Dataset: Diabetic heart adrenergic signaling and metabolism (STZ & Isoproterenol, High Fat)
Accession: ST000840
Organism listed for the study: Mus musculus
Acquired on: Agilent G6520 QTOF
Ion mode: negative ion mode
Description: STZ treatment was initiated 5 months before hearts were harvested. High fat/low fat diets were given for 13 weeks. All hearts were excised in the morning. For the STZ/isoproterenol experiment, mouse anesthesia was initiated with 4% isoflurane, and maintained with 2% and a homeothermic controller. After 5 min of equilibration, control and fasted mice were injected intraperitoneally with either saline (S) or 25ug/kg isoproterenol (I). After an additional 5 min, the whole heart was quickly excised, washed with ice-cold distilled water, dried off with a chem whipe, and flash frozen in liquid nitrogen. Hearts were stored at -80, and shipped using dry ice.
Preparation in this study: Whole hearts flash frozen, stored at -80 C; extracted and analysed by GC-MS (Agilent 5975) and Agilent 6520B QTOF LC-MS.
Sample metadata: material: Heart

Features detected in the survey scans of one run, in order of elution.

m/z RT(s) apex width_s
290.906 1471 7.9e2 22
137.937 1471 7.6e2 54
152.940 1471 7.4e2 19
297.822 1471 7.0e2 44
503.276 1472 5.7e2 72
235.920 1473 5.9e2 8
188.939 1473 5.8e2 49
475.844 1474 6.1e2 18
518.849 1475 8.2e2 27
176.924 1476 1.1e3 19
449.290 1476 6.0e2 58
141.015 1479 5.6e2 24
365.890 1480 6.6e2 62
176.046 1482 1.2e3 36
423.278 1482 6.3e2 12
177.040 1482 5.6e2 5
441.874 1483 7.1e2 32
268.902 1484 9.4e2 35
461.277 1484 8.1e2 15
380.908 1485 9.2e2 8
433.298 1486 1.1e3 40
176.981 1486 7.3e2 18
433.293 1487 1.1e3 20
174.060 1488 8.6e2 39
120.039 1488 7.6e2 61
332.914 1488 6.6e2 22
216.917 1488 6.1e2 29
693.969 1488 5.6e2 39
744.082 1489 1.2e3 20
1010.005 1489 7.9e2 77
254.958 1490 6.6e2 14
489.277 1491 6.5e2 26
380.904 1492 1.1e3 51
776.110 1493 1.3e3 20
255.234 1493 1.2e3 133
387.554 1494 1.1e3 12
276.929 1494 8.5e2 10
316.884 1494 8.4e2 39
176.918 1494 9.1e2 18
318.886 1495 1.3e3 104
475.841 1495 8.4e2 13
372.973 1495 7.9e2 21
519.995 1496 7.5e2 13
275.106 1496 6.8e2 43
485.985 1496 6.4e2 10
476.840 1497 9.8e2 26
276.934 1497 8.1e2 16
535.813 1497 6.9e2 27
192.909 1497 6.7e2 12
235.921 1497 6.2e2 29
578.816 1498 8.3e2 151
273.884 1499 1.1e3 62
195.909 1499 7.9e2 19
798.090 1499 7.5e2 18
536.808 1499 6.5e2 65
433.540 1500 1.3e3 12
134.048 1500 9.1e2 14
846.064 1500 8.0e2 9
852.079 1501 1.2e3 13
846.071 1502 9.6e2 12
475.844 1502 9.1e2 39
487.282 1503 6.9e2 43
535.806 1503 6.4e2 12
382.550 1503 5.9e2 14
407.549 1503 5.6e2 9
191.019 1504 8.8e2 9
358.882 1504 8.6e2 112
514.947 1504 8.4e2 19
1010.017 1504 7.5e2 10
265.011 1505 6.3e2 13
693.974 1505 5.7e2 30
197.037 1508 5.8e2 11
433.294 1509 1.0e3 27
313.905 1510 9.9e2 13
195.033 1510 6.3e2 7
264.004 1510 6.2e2 8
230.918 1511 1.0e3 13
828.990 1511 9.5e2 260
120.040 1512 7.0e2 8
247.045 1514 8.2e2 16
276.932 1515 1.2e3 16
1112.985 1517 1.3e3 997
412.825 1517 1.1e3 94
439.876 1517 8.6e2 51
275.107 1517 7.3e2 56
216.917 1518 7.2e2 19
98.952 1518 7.0e2 25
233.043 1519 1.2e3 17
744.081 1519 7.9e2 15
254.960 1519 7.9e2 18
332.913 1520 8.0e2 13
297.823 1520 6.9e2 33
365.891 1521 6.1e2 46
959.973 1522 6.4e2 73
318.885 1523 1.3e3 5
449.295 1523 6.4e2 10
313.909 1524 8.5e2 16
290.903 1525 7.9e2 40
442.014 1525 7.2e2 12
332.908 1525 5.7e2 12
268.905 1527 9.6e2 7
116.071 1527 6.1e2 8
141.017 1527 5.8e2 27
514.954 1529 5.6e2 9
247.046 1530 6.9e2 18
138.938 1531 1.2e3 7
316.882 1532 8.8e2 31
500.841 1532 7.7e2 77
208.071 1532 5.7e2 46
967.005 1533 5.6e2 33
535.810 1534 5.9e2 33
766.100 1535 5.9e2 14
407.280 1536 9.7e2 55
152.940 1536 8.3e2 19
273.885 1536 7.4e2 13
283.266 1537 8.5e2 33
379.913 1537 5.9e2 19
475.846 1538 8.5e2 19
442.017 1538 6.0e2 12
268.900 1539 7.0e2 18
487.286 1539 7.0e2 43
280.904 1540 7.2e2 46
487.280 1540 6.3e2 10
442.869 1541 1.0e3 72
216.917 1541 6.8e2 14
197.960 1541 6.7e2 16
959.974 1541 6.2e2 35
613.901 1541 5.7e2 24
276.933 1542 1.2e3 67
766.075 1542 9.8e2 12
313.908 1542 8.8e2 58
188.939 1542 6.9e2 41
275.218 1543 5.9e2 25
514.949 1544 8.5e2 32
176.980 1544 5.7e2 18
174.060 1546 7.8e2 49
332.915 1546 7.1e2 7
461.270 1546 6.8e2 20
247.048 1546 6.7e2 14
270.894 1546 6.2e2 6
426.023 1547 7.9e2 17
518.849 1548 8.8e2 83
264.008 1548 6.1e2 41
230.917 1549 1.1e3 66
372.968 1549 6.2e2 8
132.933 1549 6.0e2 36
290.905 1552 6.9e2 27
527.969 1554 7.1e2 20
289.910 1555 9.1e2 86
475.845 1555 7.4e2 26
235.924 1556 7.1e2 32
441.871 1557 7.1e2 66
253.021 1557 6.6e2 10
314.903 1559 1.2e3 6
316.886 1559 1.0e3 10
439.876 1559 9.0e2 46
489.277 1559 5.8e2 21
255.236 1560 8.1e2 11
173.076 1560 6.0e2 98
380.902 1561 1.1e3 40
500.841 1561 7.7e2 32
247.045 1561 6.9e2 16
711.937 1561 5.9e2 15
233.047 1563 1.1e3 8
1122.009 1563 9.8e2 9
216.916 1563 6.7e2 48
412.826 1564 8.9e2 60
487.289 1564 7.2e2 8
176.982 1565 8.0e2 24
316.883 1566 8.6e2 29
439.875 1566 7.3e2 20
134.973 1566 5.9e2 21
476.840 1567 6.5e2 6
330.923 1568 1.3e3 14
456.834 1568 8.6e2 18
449.292 1568 6.4e2 24
395.870 1569 1.2e3 19
487.281 1569 7.4e2 6
137.937 1571 7.6e2 74
191.022 1571 6.2e2 11
475.841 1571 6.0e2 17
311.908 1573 1.2e3 8
983.991 1573 8.6e2 7
290.905 1573 7.0e2 11
233.043 1574 1.3e3 11
430.835 1574 6.2e2 34
461.271 1575 1.1e3 7
195.908 1575 7.0e2 32
215.916 1575 6.2e2 40
208.073 1575 6.2e2 13
176.921 1576 8.9e2 8
268.900 1576 8.6e2 10
318.146 1576 6.3e2 11
177.042 1576 5.9e2 23
536.807 1576 5.7e2 27
230.915 1577 9.9e2 23
138.940 1577 9.7e2 69
828.996 1577 6.8e2 11
372.969 1577 6.3e2 27
442.868 1577 6.1e2 11
441.870 1578 5.8e2 13
197.959 1579 9.3e2 24
293.894 1581 1.1e3 4
380.906 1581 9.7e2 79
434.285 1581 7.5e2 7
1184.020 1584 6.1e2 19
325.022 1585 7.0e2 13
486.254 1586 1.1e3 11
311.909 1586 1.0e3 11
448.268 1586 9.8e2 18
459.294 1586 9.0e2 4
418.244 1586 8.9e2 25
318.150 1586 7.4e2 60
502.265 1586 6.9e2 10
679.357 1587 8.6e2 6
290.906 1587 8.4e2 5
404.228 1587 7.2e2 5
500.266 1587 6.2e2 11
470.254 1588 9.6e2 16
430.245 1588 7.8e2 6
191.020 1588 7.3e2 21
478.264 1588 5.9e2 11
479.262 1588 5.8e2 5
619.336 1589 1.1e3 5
574.309 1589 9.4e2 11
590.334 1589 9.1e2 9
648.332 1589 8.0e2 10
543.291 1589 7.3e2 16
547.291 1589 7.1e2 8
666.327 1589 7.0e2 7
541.284 1589 6.6e2 9
560.297 1589 6.4e2 6
583.320 1589 6.1e2 5
621.347 1590 1.1e3 15
209.937 1590 1.1e3 42
620.334 1590 1.0e3 22
530.302 1590 8.6e2 8
603.338 1590 8.2e2 14
562.294 1590 6.8e2 6
462.271 1591 1.2e3 17
689.359 1591 1.1e3 15
446.271 1591 1.1e3 21
477.279 1591 9.7e2 11
297.824 1591 9.4e2 54
499.279 1591 8.4e2 10
600.310 1591 8.3e2 9
350.862 1591 7.8e2 16
546.314 1591 7.2e2 16
638.331 1591 7.1e2 4
528.273 1591 7.0e2 7
566.310 1591 6.7e2 15
521.989 1591 6.7e2 17
602.315 1591 6.4e2 11
640.325 1591 5.9e2 9
637.351 1592 1.3e3 33
675.360 1592 1.1e3 24
707.359 1592 1.1e3 17
636.359 1592 1.0e3 30
703.370 1592 9.2e2 12
649.363 1592 9.0e2 13
651.349 1592 8.9e2 15
472.255 1592 8.8e2 26
545.290 1592 8.5e2 19
642.337 1592 8.4e2 13
829.426 1592 8.0e2 5
695.357 1592 7.5e2 22
667.340 1592 7.3e2 12
654.328 1592 7.1e2 6
722.356 1592 7.0e2 9
576.299 1592 6.4e2 15
558.304 1592 6.4e2 8
799.407 1592 6.2e2 11
730.372 1592 6.1e2 8
670.348 1592 5.8e2 13
681.360 1593 1.2e3 27
659.352 1593 1.2e3 20
618.344 1593 1.2e3 25
311.907 1593 1.0e3 31
289.910 1593 9.8e2 9
684.352 1593 9.8e2 11
672.344 1593 9.4e2 11
754.379 1593 9.4e2 21
677.348 1593 9.2e2 21
687.369 1593 9.1e2 18
678.352 1593 9.1e2 14
837.434 1593 9.0e2 5
639.335 1593 8.8e2 14
795.394 1593 8.5e2 20
658.349 1593 8.2e2 15
575.304 1593 8.1e2 12
626.336 1593 7.9e2 13
604.335 1593 7.7e2 24
648.343 1593 7.6e2 8
653.349 1593 7.5e2 15
736.369 1593 7.5e2 25
752.370 1593 7.3e2 14
610.339 1593 6.9e2 22
622.338 1593 6.8e2 12
742.383 1593 6.6e2 8
838.424 1593 6.5e2 5
871.429 1593 6.4e2 10
577.295 1593 6.2e2 6
778.389 1593 6.1e2 15
278.151 1593 6.1e2 11
776.391 1593 6.0e2 4
609.354 1594 1.2e3 35
176.049 1594 1.1e3 8
592.327 1594 1.1e3 12
644.359 1594 1.1e3 8
665.342 1594 1.0e3 12
680.356 1594 9.7e2 7
809.431 1594 9.1e2 6
290.907 1594 9.0e2 34
693.367 1594 8.9e2 12
662.363 1594 8.7e2 11
723.361 1594 8.7e2 18
574.318 1594 8.5e2 16
721.356 1594 8.0e2 15
692.357 1594 7.9e2 11
766.398 1594 7.9e2 8
629.341 1594 7.6e2 14
666.341 1594 7.4e2 8
652.360 1594 7.2e2 7
768.385 1594 6.9e2 11
745.363 1594 6.8e2 17
782.410 1594 6.6e2 6
529.287 1595 1.1e3 15
725.374 1595 1.1e3 22
656.344 1595 1.1e3 15
783.418 1595 1.0e3 10
476.318 1595 1.0e3 22
713.360 1595 9.9e2 19
693.351 1595 9.6e2 10
590.321 1595 9.4e2 5
743.366 1595 9.0e2 8
647.351 1595 8.9e2 16
631.334 1595 8.8e2 23
638.349 1595 8.3e2 18
710.357 1595 8.3e2 18
716.390 1595 8.2e2 11
361.189 1595 7.7e2 15
749.378 1595 7.7e2 14
751.373 1595 7.5e2 8
719.370 1595 7.4e2 18
817.420 1595 7.4e2 11
781.407 1595 7.4e2 12
785.402 1595 7.1e2 10
417.268 1595 6.8e2 38
253.022 1595 6.5e2 25
479.259 1595 5.8e2 11
711.366 1596 1.3e3 10
657.345 1596 1.1e3 14
715.368 1596 1.1e3 19
756.397 1596 1.0e3 15
714.357 1596 1.0e3 12
517.288 1596 9.5e2 13
347.213 1596 9.0e2 20
491.270 1596 9.0e2 7
739.372 1596 8.9e2 9
339.032 1596 8.4e2 20
819.404 1596 8.0e2 7
812.409 1596 7.9e2 13
853.429 1596 7.7e2 8
623.342 1596 7.2e2 24
827.422 1596 6.8e2 9
835.420 1596 6.6e2 8
833.416 1596 6.0e2 8
787.392 1596 6.0e2 9
645.359 1597 1.3e3 21
779.388 1597 1.0e3 18
809.419 1597 1.0e3 15
565.324 1597 8.6e2 27
716.371 1597 8.0e2 15
773.397 1597 7.3e2 12
855.426 1597 7.3e2 9
304.171 1597 6.9e2 20
845.408 1597 6.9e2 14
774.391 1597 6.8e2 8
479.268 1597 6.6e2 10
858.424 1597 6.4e2 11
825.406 1597 6.0e2 10
877.428 1597 5.7e2 5
365.889 1597 5.7e2 21
423.276 1598 1.3e3 37
709.355 1598 1.3e3 44
619.346 1598 1.2e3 32
757.391 1598 9.5e2 21
444.249 1598 9.4e2 36
813.405 1598 8.8e2 17
763.360 1598 8.5e2 16
739.386 1598 8.3e2 10
531.302 1598 7.6e2 11
873.448 1598 7.6e2 16
959.981 1598 7.4e2 21
766.386 1598 7.0e2 10
572.321 1598 6.8e2 7
511.290 1598 6.4e2 8
370.870 1598 6.3e2 27
442.872 1598 6.2e2 22
911.426 1598 6.2e2 10
